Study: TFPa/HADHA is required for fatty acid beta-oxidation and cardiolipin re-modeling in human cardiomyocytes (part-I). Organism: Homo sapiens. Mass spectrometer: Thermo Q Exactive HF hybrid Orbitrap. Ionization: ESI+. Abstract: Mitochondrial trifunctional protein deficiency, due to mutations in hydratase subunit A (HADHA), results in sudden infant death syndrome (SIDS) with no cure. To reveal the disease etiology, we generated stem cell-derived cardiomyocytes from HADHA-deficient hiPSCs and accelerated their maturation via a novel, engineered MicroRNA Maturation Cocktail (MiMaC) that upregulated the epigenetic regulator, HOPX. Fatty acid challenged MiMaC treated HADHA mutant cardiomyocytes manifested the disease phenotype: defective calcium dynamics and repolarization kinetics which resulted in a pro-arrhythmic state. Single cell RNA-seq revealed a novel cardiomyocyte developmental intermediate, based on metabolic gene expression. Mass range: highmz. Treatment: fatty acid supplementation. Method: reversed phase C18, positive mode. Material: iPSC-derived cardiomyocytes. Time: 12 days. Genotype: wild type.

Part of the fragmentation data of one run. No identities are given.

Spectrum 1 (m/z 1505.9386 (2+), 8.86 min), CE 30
m_z 198.975; int 44
m_z 278.941; int 100
m_z 304.209; int 44
m_z 461.204; int 74
m_z 597.200; int 73
m_z 599.501; int 45
m_z 895.445; int 36
m_z 899.420; int 75
m_z 1515.903; int 40
m_z 1516.913; int 46

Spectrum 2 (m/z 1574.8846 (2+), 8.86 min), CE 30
m_z 304.216; int 92
m_z 387.008; int 25
m_z 585.755; int 22
m_z 597.194; int 76
m_z 598.198; int 33
m_z 899.412; int 100
m_z 900.422; int 89
m_z 1516.918; int 40
m_z 1574.901; int 71
m_z 3030.273; int 24

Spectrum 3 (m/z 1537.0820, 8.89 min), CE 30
m_z 78.463; int 8
m_z 81.070; int 13
m_z 88.112; int 100
m_z 194.923; int 9
m_z 304.222; int 27
m_z 434.248; int 9
m_z 492.320; int 8
m_z 599.506; int 78
m_z 1287.424; int 8
m_z 1466.594; int 8

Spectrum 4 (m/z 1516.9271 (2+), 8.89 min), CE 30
m_z 278.941; int 19
m_z 304.202; int 12
m_z 461.204; int 30
m_z 597.196; int 56
m_z 598.195; int 17
m_z 619.177; int 29
m_z 899.419; int 67
m_z 900.422; int 60
m_z 1236.683; int 11
m_z 1516.927; int 100

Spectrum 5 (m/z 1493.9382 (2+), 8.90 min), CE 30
m_z 81.070; int 26
m_z 95.085; int 22
m_z 198.974; int 45
m_z 278.940; int 100
m_z 296.951; int 39
m_z 461.204; int 29
m_z 599.504; int 71
m_z 877.435; int 38
m_z 895.446; int 82
m_z 1493.945; int 100

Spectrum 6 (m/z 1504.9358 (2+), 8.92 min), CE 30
m_z 198.974; int 38
m_z 278.941; int 100
m_z 461.203; int 47
m_z 597.196; int 72
m_z 599.501; int 28
m_z 895.438; int 35
m_z 899.416; int 76
m_z 900.427; int 40
m_z 1515.945; int 32
m_z 1516.929; int 34

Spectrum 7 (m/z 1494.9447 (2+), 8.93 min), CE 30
m_z 81.070; int 26
m_z 95.086; int 25
m_z 198.974; int 42
m_z 278.940; int 100
m_z 296.951; int 43
m_z 599.503; int 63
m_z 600.508; int 30
m_z 895.446; int 42
m_z 896.450; int 44
m_z 1494.945; int 94

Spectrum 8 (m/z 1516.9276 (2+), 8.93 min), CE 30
m_z 278.941; int 27
m_z 300.922; int 16
m_z 461.203; int 41
m_z 597.197; int 74
m_z 598.200; int 24
m_z 619.178; int 43
m_z 899.418; int 96
m_z 900.421; int 75
m_z 1236.664; int 14
m_z 1516.927; int 100

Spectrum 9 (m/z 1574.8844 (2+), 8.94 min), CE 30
m_z 278.942; int 12
m_z 304.215; int 47
m_z 461.203; int 34
m_z 597.193; int 48
m_z 619.177; int 14
m_z 899.418; int 100
m_z 900.418; int 71
m_z 1515.918; int 14
m_z 1516.942; int 67
m_z 1574.864; int 55

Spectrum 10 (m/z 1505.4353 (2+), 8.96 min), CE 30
m_z 198.974; int 34
m_z 278.940; int 100
m_z 461.203; int 55
m_z 597.196; int 67
m_z 599.503; int 68
m_z 895.438; int 53
m_z 899.413; int 94
m_z 1493.922; int 50
m_z 1515.931; int 70
m_z 1516.908; int 47

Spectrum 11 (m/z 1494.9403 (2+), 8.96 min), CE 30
m_z 81.070; int 21
m_z 198.974; int 29
m_z 278.941; int 75
m_z 296.951; int 31
m_z 599.505; int 39
m_z 600.506; int 25
m_z 878.436; int 21
m_z 895.446; int 37
m_z 896.448; int 35
m_z 1494.949; int 100

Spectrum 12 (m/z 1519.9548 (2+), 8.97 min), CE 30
m_z 81.070; int 15
m_z 198.974; int 43
m_z 278.941; int 97
m_z 296.952; int 35
m_z 304.193; int 15
m_z 461.202; int 15
m_z 599.502; int 33
m_z 895.441; int 36
m_z 921.453; int 31
m_z 1519.949; int 100

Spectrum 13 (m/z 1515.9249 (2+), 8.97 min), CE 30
m_z 278.940; int 14
m_z 300.924; int 10
m_z 304.210; int 10
m_z 461.205; int 23
m_z 597.197; int 50
m_z 619.179; int 23
m_z 797.476; int 7
m_z 899.418; int 100
m_z 1235.682; int 10
m_z 1515.925; int 85

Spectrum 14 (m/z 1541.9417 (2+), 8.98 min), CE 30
m_z 278.941; int 9
m_z 304.224; int 22
m_z 461.204; int 25
m_z 597.197; int 38
m_z 619.180; int 19
m_z 623.210; int 17
m_z 645.194; int 8
m_z 899.415; int 62
m_z 925.430; int 53
m_z 1541.941; int 100

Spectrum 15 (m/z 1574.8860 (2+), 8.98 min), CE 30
m_z 304.202; int 75
m_z 461.205; int 22
m_z 597.198; int 74
m_z 619.174; int 33
m_z 899.414; int 97
m_z 900.422; int 38
m_z 1516.908; int 81
m_z 1536.980; int 21
m_z 1574.878; int 100
m_z 2588.408; int 20

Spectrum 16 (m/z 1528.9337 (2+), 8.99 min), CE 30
m_z 278.941; int 38
m_z 304.212; int 52
m_z 461.204; int 51
m_z 597.196; int 100
m_z 619.174; int 47
m_z 899.409; int 91
m_z 900.417; int 44
m_z 925.433; int 43
m_z 1515.907; int 18
m_z 1542.941; int 21

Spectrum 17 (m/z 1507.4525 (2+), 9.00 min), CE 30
m_z 81.070; int 21
m_z 198.975; int 26
m_z 274.970; int 19
m_z 278.942; int 100
m_z 304.211; int 67
m_z 599.502; int 63
m_z 711.020; int 26
m_z 877.425; int 34
m_z 895.437; int 59
m_z 1958.683; int 19

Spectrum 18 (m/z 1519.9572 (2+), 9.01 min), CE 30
m_z 198.974; int 33
m_z 278.941; int 76
m_z 296.951; int 34
m_z 599.502; int 25
m_z 625.519; int 21
m_z 877.430; int 24
m_z 895.449; int 39
m_z 903.440; int 20
m_z 921.469; int 32
m_z 1519.956; int 100

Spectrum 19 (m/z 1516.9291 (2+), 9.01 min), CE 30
m_z 278.941; int 28
m_z 304.220; int 21
m_z 461.204; int 39
m_z 597.195; int 75
m_z 598.199; int 18
m_z 619.177; int 38
m_z 620.181; int 15
m_z 899.419; int 61
m_z 900.418; int 62
m_z 1516.931; int 100

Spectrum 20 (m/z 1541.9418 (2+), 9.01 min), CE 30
m_z 260.931; int 8
m_z 278.942; int 14
m_z 304.207; int 22
m_z 461.204; int 20
m_z 597.199; int 41
m_z 619.176; int 19
m_z 623.211; int 16
m_z 899.420; int 43
m_z 925.434; int 46
m_z 1541.941; int 100

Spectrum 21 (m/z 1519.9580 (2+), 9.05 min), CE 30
m_z 198.975; int 28
m_z 278.941; int 74
m_z 296.951; int 32
m_z 304.202; int 29
m_z 625.517; int 26
m_z 877.432; int 26
m_z 895.454; int 37
m_z 903.439; int 23
m_z 921.451; int 30
m_z 1519.958; int 100

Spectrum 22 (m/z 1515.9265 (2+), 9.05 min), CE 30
m_z 278.940; int 28
m_z 304.195; int 12
m_z 304.231; int 9
m_z 461.206; int 40
m_z 597.197; int 66
m_z 619.176; int 34
m_z 711.001; int 8
m_z 899.416; int 100
m_z 1235.672; int 19
m_z 1515.918; int 64

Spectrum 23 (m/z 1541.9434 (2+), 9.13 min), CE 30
m_z 278.942; int 20
m_z 304.205; int 50
m_z 597.199; int 42
m_z 599.215; int 19
m_z 621.190; int 40
m_z 899.417; int 18
m_z 901.423; int 48
m_z 923.412; int 62
m_z 925.433; int 16
m_z 1541.937; int 100

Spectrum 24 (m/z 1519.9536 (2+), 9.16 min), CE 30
m_z 81.070; int 14
m_z 95.086; int 13
m_z 198.974; int 26
m_z 278.941; int 86
m_z 296.950; int 26
m_z 304.229; int 20
m_z 879.446; int 11
m_z 897.456; int 30
m_z 919.441; int 23
m_z 1519.957; int 100

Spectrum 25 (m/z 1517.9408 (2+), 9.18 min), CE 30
m_z 278.941; int 15
m_z 304.201; int 13
m_z 461.206; int 20
m_z 463.219; int 6
m_z 597.196; int 36
m_z 599.217; int 10
m_z 619.176; int 16
m_z 899.416; int 52
m_z 901.433; int 46
m_z 1517.943; int 100

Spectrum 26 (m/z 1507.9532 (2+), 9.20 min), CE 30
m_z 198.974; int 62
m_z 278.940; int 100
m_z 296.951; int 45
m_z 304.207; int 62
m_z 461.205; int 53
m_z 597.197; int 68
m_z 899.417; int 44
m_z 1496.976; int 41
m_z 1517.914; int 46
m_z 1518.919; int 70

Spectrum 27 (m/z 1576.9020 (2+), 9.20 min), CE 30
m_z 304.188; int 22
m_z 304.227; int 27
m_z 461.202; int 21
m_z 597.195; int 43
m_z 899.418; int 51
m_z 900.412; int 58
m_z 901.434; int 24
m_z 902.429; int 49
m_z 1518.918; int 100
m_z 1576.906; int 87

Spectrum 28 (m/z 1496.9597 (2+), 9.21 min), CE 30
m_z 81.070; int 21
m_z 95.085; int 22
m_z 198.974; int 39
m_z 278.941; int 100
m_z 296.951; int 42
m_z 599.500; int 24
m_z 601.518; int 24
m_z 895.450; int 21
m_z 897.462; int 26
m_z 1496.962; int 94

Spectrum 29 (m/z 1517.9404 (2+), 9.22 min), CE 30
m_z 278.940; int 14
m_z 461.204; int 19
m_z 597.198; int 32
m_z 599.211; int 18
m_z 619.180; int 20
m_z 621.194; int 12
m_z 899.419; int 48
m_z 901.434; int 45
m_z 1237.698; int 9
m_z 1517.943; int 100

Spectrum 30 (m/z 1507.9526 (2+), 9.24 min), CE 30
m_z 198.974; int 19
m_z 278.941; int 100
m_z 304.227; int 44
m_z 597.192; int 45
m_z 599.507; int 22
m_z 899.408; int 40
m_z 901.422; int 50
m_z 1496.940; int 47
m_z 1517.910; int 45
m_z 1518.926; int 64
